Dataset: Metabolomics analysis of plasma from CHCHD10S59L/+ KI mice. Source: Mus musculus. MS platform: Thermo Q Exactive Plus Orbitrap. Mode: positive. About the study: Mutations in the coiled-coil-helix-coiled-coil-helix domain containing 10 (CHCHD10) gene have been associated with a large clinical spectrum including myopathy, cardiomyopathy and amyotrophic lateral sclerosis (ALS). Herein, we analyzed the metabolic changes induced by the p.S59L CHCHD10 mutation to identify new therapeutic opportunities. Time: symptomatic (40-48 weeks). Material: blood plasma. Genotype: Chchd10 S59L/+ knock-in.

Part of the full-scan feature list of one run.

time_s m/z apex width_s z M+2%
605 534.320 2.4e6 6 1 -
606 164.117 3.9e6 4 1 -
606 102.092 2.5e6 5 - -
606 162.113 6.8e8 4 1 -
607 163.110 2.8e6 4 - -
607 116.071 2.8e6 7 - -
607 468.310 8.6e6 3 1 5
609 279.192 2.5e6 4 1 -
610 58.066 3.6e6 6 - -
610 118.087 8.0e8 5 1 -
610 158.118 8.0e7 5 1 -
610 235.166 1.4e7 3 1 -
610 482.362 6.8e6 3 1 5
610 257.148 6.0e6 3 1 -
610 140.068 4.1e6 5 - -
610 119.084 3.4e6 5 1 -
610 275.197 2.9e6 3 1 -
611 138.055 8.6e7 5 1 1
612 156.042 2.5e6 4 - -
612 104.108 2.4e6 3 1 -
613 550.315 6.8e6 3 1 -
617 536.336 1.0e7 7 1 4
620 534.320 2.5e7 5 1 -
620 267.664 2.6e6 5 2 -
623 144.102 3.8e8 4 1 -
626 550.315 5.5e7 4 - -
627 551.319 1.5e7 4 1 -
627 104.108 3.6e6 1 1 -
627 132.102 4.7e6 5 1 -
631 175.108 8.5e6 4 1 1
632 161.092 3.7e6 3 1 -
635 550.315 1.0e7 3 1 -
637 104.108 2.5e6 3 1 -
641 145.098 5.1e6 3 1 -
641 173.093 2.0e7 3 1 -
644 162.113 5.2e6 1 1 -
644 104.108 2.9e6 1 1 -
644 138.055 2.4e6 3 1 -
646 198.085 6.7e6 3 1 -
646 176.103 3.2e7 4 1 -
646 159.077 2.7e7 4 1 -
646 214.059 3.1e6 3 1 8
646 113.071 2.6e6 4 1 -
647 143.082 2.3e6 4 1 -
647 552.331 2.5e7 6 1 -
648 162.113 5.8e6 1 1 -
648 104.108 4.9e6 1 1 -
650 162.113 6.2e6 2 1 -
650 104.108 4.6e6 1 - -
650 144.102 3.2e6 2 1 -
656 162.113 4.8e6 2 1 -
656 104.108 3.9e6 2 1 -
656 144.102 2.7e6 2 1 -
659 239.064 1.5e7 3 1 1
659 255.038 9.9e6 3 1 6
659 455.140 2.9e6 3 1 4
659 550.315 2.5e6 4 1 -
660 189.087 4.7e7 5 1 1
660 171.077 5.3e6 5 1 2
660 102.056 4.4e6 5 1 -
660 143.082 3.8e6 5 - -
660 217.082 1.7e8 5 1 -
660 166.054 3.3e7 4 1 4
660 199.072 2.5e6 5 1 -
660 149.027 5.0e6 5 - -
660 566.311 3.7e6 4 1 -
661 562.086 4.3e6 5 1 -
661 162.113 3.6e6 1 1 -
661 104.108 3.3e6 1 - -
663 104.108 2.8e6 1 1 -
664 344.015 2.6e6 11 1 -
665 346.010 4.1e7 11 1 -
665 302.020 5.7e6 10 1 2
665 293.099 5.6e6 6 1 2
674 148.043 5.3e6 4 1 4
676 162.113 2.5e6 2 1 -
676 104.108 2.4e6 2 1 -
679 568.326 3.5e6 5 1 -
680 309.193 3.9e6 4 - -
687 293.099 6.8e7 5 1 2
687 160.061 3.0e6 5 1 -
687 450.226 2.9e6 3 1 4
688 235.093 3.8e6 8 - -
690 104.108 2.7e6 1 1 -
693 104.108 4.9e6 1 1 -
693 162.113 2.6e6 1 1 -
695 104.108 5.3e6 1 - -
695 162.113 3.1e6 1 1 -
711 412.211 3.8e6 4 1 3
717 424.211 3.0e6 4 1 3
720 412.211 2.7e7 5 1 3
721 104.108 2.5e6 1 1 -
722 476.797 7.4e6 5 2 -
722 428.206 6.6e6 3 1 4
723 468.237 3.0e6 3 - -
724 276.120 3.7e6 4 1 2
735 462.782 1.1e7 4 2 -
746 148.043 4.4e6 4 - -
746 205.083 3.8e6 4 1 -
747 398.195 5.7e6 4 1 3
790 112.088 2.3e6 6 1 -
794 219.098 1.1e7 5 1 -
800 156.077 4.4e7 9 1 -
800 110.072 1.8e7 9 1 -
813 158.093 2.3e6 5 1 -
813 175.119 1.2e8 5 1 -
818 349.019 9.2e6 5 1 38
818 288.156 3.7e6 4 1 2
837 147.113 3.3e6 8 1 -
838 224.129 2.7e6 17 1 -
839 132.066 7.1e6 2 - -
839 315.081 1.4e7 16 1 -
839 638.102 2.4e6 3 1 8
839 293.099 6.2e8 3 1 2
839 160.061 2.6e7 3 1 1
840 132.066 7.1e6 2 1 -
840 247.093 3.1e6 3 - -
841 346.010 2.5e7 4 1 2
841 302.020 3.2e6 4 - -
842 235.093 9.1e7 64 - -
844 217.082 2.7e6 58 - -
851 185.056 7.6e6 4 - -
853 126.103 1.0e7 6 1 -
853 109.077 6.8e6 6 1 1
855 236.096 8.3e6 57 - -
855 291.013 3.4e6 6 1 36
858 133.098 2.4e6 6 - -
859 288.156 4.7e6 4 1 -
862 132.066 2.3e6 3 - -
866 132.066 2.5e6 4 - -
870 132.066 2.9e6 6 - -
874 132.066 2.8e6 2 - -
876 132.066 2.6e6 3 - -
877 558.796 3.0e6 6 2 -
878 130.087 1.7e7 7 1 -
878 84.082 3.4e6 5 1 -
878 147.113 3.1e7 5 1 -
881 203.151 2.5e6 5 1 -
881 132.066 2.8e6 4 - -
885 132.066 3.3e6 3 - -
888 132.066 3.1e6 4 - -
891 132.066 3.5e6 2 - -
892 124.087 3.1e6 9 1 -
892 170.093 1.3e7 9 1 1
894 132.066 3.5e6 5 1 -
897 84.960 3.7e6 58 - -
898 167.013 1.1e7 45 1 -
898 125.987 7.7e6 62 1 -
898 132.066 3.5e6 2 - -
899 293.099 2.7e8 43 1 2
899 189.087 1.4e7 48 1 1
899 331.046 1.2e7 29 1 1
899 623.138 3.2e6 20 1 -
900 132.066 3.3e6 2 - -
901 203.151 1.2e7 5 1 -
902 191.139 3.2e6 5 - -
903 132.066 3.1e6 4 - -
908 116.071 6.3e6 14 - -
908 191.103 2.8e7 9 1 -
917 177.087 1.8e8 7 1 1
917 102.056 1.7e7 7 1 -
917 159.077 3.9e6 7 1 -
918 131.082 3.3e6 8 1 -
924 187.072 2.4e7 7 1 1
924 161.129 1.0e7 5 1 -
939 147.113 8.7e6 12 - -
942 170.093 6.8e6 7 - -
985 515.214 8.2e6 3 1 4
985 258.111 3.5e8 5 1 1
985 104.108 1.2e7 5 1 -
986 336.088 2.6e6 8 1 -
989 198.124 4.4e6 5 1 -
996 293.099 2.1e7 25 1 2
996 315.081 5.0e6 24 - -
997 235.093 1.6e7 24 - -
1003 343.667 4.6e6 6 1 -
1024 184.074 3.1e6 9 1 -
1063 315.081 5.2e6 16 1 -
1071 439.681 3.0e6 5 2 -
1071 104.108 4.6e6 2 1 -
1074 189.160 1.9e7 3 1 -
1074 242.114 5.0e6 3 1 1
1080 293.099 2.2e7 20 1 -
1080 235.093 3.5e7 22 1 -
1096 141.959 9.5e6 2 1 4
1096 182.986 8.8e6 2 1 11
1096 159.970 4.1e6 2 1 8
1096 113.964 2.3e6 2 1 5
